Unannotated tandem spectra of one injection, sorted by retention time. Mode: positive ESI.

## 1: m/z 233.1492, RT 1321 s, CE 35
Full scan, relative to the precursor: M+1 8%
73.9538:4 86.0257:1 132.0629:13 187.0574:43 215.0933:100

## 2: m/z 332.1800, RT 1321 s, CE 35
130.0398:3 146.9710:4 148.0436:26 156.1943:4 157.0780:9 185.0359:45 199.0475:2 213.0041:100 219.1450:7 227.0746:11 243.0586:2 286.0977:1 304.1082:1 314.1895:72 314.8757:1

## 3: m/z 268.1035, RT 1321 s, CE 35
132.1043:1 136.0288:100 152.0128:22 208.9500:2 223.9975:2 229.9676:2 239.9155:2 245.2574:1 250.2568:7 262.0831:3

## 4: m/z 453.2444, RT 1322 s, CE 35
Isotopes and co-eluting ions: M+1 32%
178.1444:2 203.1571:2 223.1274:15 234.1704:1 251.1104:100 316.2817:2 337.2539:2 338.4082:1 360.3018:2 434.3126:3 435.2545:12 436.2462:1 444.3906:2

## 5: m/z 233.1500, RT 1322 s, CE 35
73.9474:4 86.0428:2 132.0318:15 187.1399:48 196.9622:1 215.0248:100 218.1719:1 224.0616:2

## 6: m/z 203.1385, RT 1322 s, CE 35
85.9657:5 132.0459:100 157.0221:45 174.8414:4 185.0059:52

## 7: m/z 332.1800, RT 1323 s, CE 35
129.9864:4 147.9615:29 157.0404:9 184.9981:46 213.0798:100 219.1689:7 227.0637:12 286.8612:3 314.1858:71 320.3521:2 322.7114:2 323.7309:1

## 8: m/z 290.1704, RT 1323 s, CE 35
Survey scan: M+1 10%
156.0777:17 157.1210:4 171.0568:3 230.1401:1 272.0964:100

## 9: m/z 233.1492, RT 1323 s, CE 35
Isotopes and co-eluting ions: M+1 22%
73.9757:5 85.9724:2 131.9436:16 169.0235:2 187.0620:50 215.1185:100 218.1879:1

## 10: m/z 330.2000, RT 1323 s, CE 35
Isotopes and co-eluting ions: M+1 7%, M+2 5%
115.8779:1 129.8640:2 135.9580:1 147.1250:6 156.0545:100 166.1917:2 197.1039:2 198.2183:1 211.1006:4 213.1920:1 214.8844:3 217.1171:7 234.8226:1 243.2656:4 262.0392:1 266.9907:3 284.1557:6 285.1693:2 286.2906:1 294.1245:4 295.1776:3 298.0065:3 312.1777:41 313.1609:23 318.8566:1 321.0713:11 321.7045:1 324.2104:2

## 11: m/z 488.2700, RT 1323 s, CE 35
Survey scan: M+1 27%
147.0341:25 211.1089:7 228.2267:7 229.0009:17 242.1894:4 243.1756:7 244.2185:5 245.8968:6 260.0996:100 261.1167:10 262.1093:5 288.2119:6 318.1787:49 324.1052:13 341.2747:18 342.2179:40 356.3416:10 357.2717:6 374.3417:11 375.2767:7 444.1778:6 452.4978:7 453.2085:10 469.4268:16 470.2497:94 471.3777:11 479.2878:7 479.9946:9

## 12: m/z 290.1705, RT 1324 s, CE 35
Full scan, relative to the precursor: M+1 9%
156.0348:9 157.1024:4 171.1282:3 272.1284:100

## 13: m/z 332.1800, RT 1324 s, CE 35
129.9615:3 148.0225:27 157.1506:6 184.9603:53 198.9851:1 200.0321:1 212.9877:100 219.1882:9 227.0080:17 287.2364:1 314.3079:60 322.8665:1 326.6736:1

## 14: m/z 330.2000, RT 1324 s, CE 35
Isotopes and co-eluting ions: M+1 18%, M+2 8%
129.9947:2 146.9629:9 156.1226:100 197.0374:1 199.2324:2 202.1503:1 211.1006:3 215.1609:2 217.1855:7 225.2562:2 243.0750:3 267.2104:2 284.1723:5 285.2127:2 294.1788:3 295.0730:3 312.2100:34 313.2076:24 320.8943:8 324.2580:1

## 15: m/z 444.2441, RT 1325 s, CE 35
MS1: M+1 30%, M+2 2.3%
151.9973:7 204.1661:5 219.1489:21 228.0545:44 244.1839:7 245.1582:7 268.2078:4 269.2668:5 271.2594:5 281.1036:5 295.2412:4 299.1390:45 313.1596:17 326.2763:8 333.2323:5 345.2774:5 346.2744:14 357.1049:20 383.3959:11 402.2207:4 409.4508:5 410.2403:8 411.2093:15 427.3048:65 428.2766:100 429.2745:50 436.2167:5 437.0246:6

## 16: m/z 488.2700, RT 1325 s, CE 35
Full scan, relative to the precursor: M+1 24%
147.0661:23 227.1069:4 229.1743:15 242.1668:4 243.1095:5 244.1216:5 245.0597:4 246.2083:5 260.1863:100 261.2205:7 262.1216:5 300.1595:4 318.2345:61 323.3940:6 324.0688:14 341.2992:11 342.1922:47 356.2269:5 357.3248:6 373.3835:6 375.3531:5 452.2202:9 453.2484:10 461.4468:5 469.5320:11 470.2805:81 471.3925:20 478.9635:16

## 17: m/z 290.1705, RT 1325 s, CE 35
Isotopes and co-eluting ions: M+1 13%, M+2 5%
156.0064:6 157.0898:2 171.0154:3 272.1465:100 281.0612:2

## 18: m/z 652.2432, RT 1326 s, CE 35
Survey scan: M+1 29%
292.2710:2 310.1081:13 436.3471:3 454.2520:6 472.2623:23 490.3699:2 598.2116:13 616.1358:20 634.1491:100

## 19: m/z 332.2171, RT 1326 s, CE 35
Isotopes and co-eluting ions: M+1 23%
130.0084:4 147.8767:53 157.0523:13 184.9582:77 199.2315:3 213.0793:100 219.0372:12 226.9747:12 243.0096:1 286.1553:1 287.3421:2 314.1158:88 321.0633:1 322.8940:6

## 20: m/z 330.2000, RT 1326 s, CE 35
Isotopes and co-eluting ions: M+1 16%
130.0164:2 138.1588:2 147.0068:10 156.0358:100 184.9053:1 197.0359:1 201.2002:2 211.0484:2 215.1335:1 217.1407:7 243.2331:4 245.1040:1 267.2063:2 273.2278:1 284.1871:7 285.3119:1 294.2121:2 295.1006:3 312.1693:43 313.2255:22 320.9203:8 321.9268:1

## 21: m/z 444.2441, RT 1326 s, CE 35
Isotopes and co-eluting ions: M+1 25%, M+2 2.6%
152.0419:7 201.0251:4 204.0914:4 211.1171:6 219.0575:29 227.2411:4 228.0686:42 242.1411:4 243.0802:4 244.0657:8 245.1593:7 257.9799:4 269.2272:5 281.2097:6 299.1209:56 313.0845:10 326.2246:6 333.1390:6 346.1884:9 357.1469:8 383.3718:7 393.1136:5 410.4338:8 411.2094:13 427.3076:53 428.2405:100 429.2215:61 437.5074:6

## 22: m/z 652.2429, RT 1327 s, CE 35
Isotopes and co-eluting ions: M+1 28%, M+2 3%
292.1317:3 310.1846:12 436.2526:3 454.2306:9 472.2664:21 490.2792:1 598.3021:13 616.1392:21 634.1912:100 642.9645:1

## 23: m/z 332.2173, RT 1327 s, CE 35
129.9827:5 147.9309:43 156.0659:4 157.0992:13 185.0375:66 199.0309:2 200.1712:1 213.1156:100 219.0609:9 227.0303:17 243.0523:1 287.2390:2 314.1593:73 315.0725:1 323.3008:2

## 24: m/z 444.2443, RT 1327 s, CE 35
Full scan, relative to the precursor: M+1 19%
152.0204:6 203.0536:3 211.1156:4 219.0763:26 228.0867:47 242.2973:3 244.1805:9 245.1612:11 269.1845:7 281.1750:7 299.1588:64 300.2988:4 313.1477:13 314.0889:4 326.2614:7 327.2284:5 333.2507:9 346.2318:14 357.2870:7 383.2850:10 409.2393:3 410.2617:6 411.1946:18 427.2751:59 428.2776:100 429.2295:56 436.4814:7 437.2941:5

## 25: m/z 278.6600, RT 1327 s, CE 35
115.9074:7 132.9468:3 136.0556:2 139.0526:2 142.8912:14 146.9623:3 148.1861:1 149.9228:8 166.0660:33 170.9806:100 174.9604:3 180.1907:4 197.1912:4 199.1066:1 211.0089:3 215.1444:17 216.0432:3 231.8076:2 233.0143:4 243.0920:2 243.9313:9 250.2162:2 260.1619:5 261.0501:21 262.1495:17 266.9764:2 272.2729:2 274.9943:1

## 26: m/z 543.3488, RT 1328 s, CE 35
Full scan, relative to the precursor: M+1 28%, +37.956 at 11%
226.1889:19 227.1497:2 244.1195:50 295.2119:8 299.8920:2 301.0502:4 312.3064:3 313.2960:10 324.2754:2 331.3291:88 371.4198:3 385.3856:4 397.3302:3 426.4619:3 430.3422:9 443.7951:2 454.2454:8 472.2259:3 498.4428:2 507.2463:7 508.4227:6 513.4443:8 524.5139:6 525.4407:100 526.4570:11 531.1783:6 534.1147:6 534.9134:3

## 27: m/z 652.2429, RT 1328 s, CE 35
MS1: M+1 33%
292.2251:2 310.1802:12 436.2174:3 454.2579:8 472.1747:22 490.3552:1 598.1912:13 616.1007:18 634.1911:100 643.0439:1

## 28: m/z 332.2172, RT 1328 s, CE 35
130.0170:3 148.0298:41 156.1226:3 157.0793:13 185.0575:75 199.1361:2 213.0941:100 219.1532:15 227.0368:16 243.0696:1 287.1786:2 314.2505:91 322.7169:1

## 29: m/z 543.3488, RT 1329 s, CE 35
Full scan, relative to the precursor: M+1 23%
185.1717:3 209.2652:3 212.9755:3 226.0840:21 244.1260:60 301.2171:3 312.2465:4 313.3010:15 331.2291:100 340.1486:2 341.3355:6 379.2640:2 385.3016:3 397.3578:4 426.3333:2 430.1653:7 444.3771:6 453.1694:2 454.3754:4 497.9598:2 507.4754:3 508.3564:7 513.4283:8 524.7798:12 525.4809:95 526.4106:11 534.1747:3 534.9147:4

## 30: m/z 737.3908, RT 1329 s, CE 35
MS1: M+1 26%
270.1403:1 280.0997:1 315.1465:1 349.1473:1 367.2885:39 371.4214:1 480.2891:7 485.4692:2 502.1429:1 564.5286:12 565.4612:1 582.4819:11 590.8047:1 600.3633:10 606.7573:1 608.4614:6 668.8692:1 672.5419:1 700.8882:1 701.6921:7 719.4672:100 720.4743:3

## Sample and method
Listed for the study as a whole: food metagenome, blank sample
Instrument: LTQ-FT (Thermo Fisher Scientific)
Sample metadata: food: Natto; organism: food metagenome
Data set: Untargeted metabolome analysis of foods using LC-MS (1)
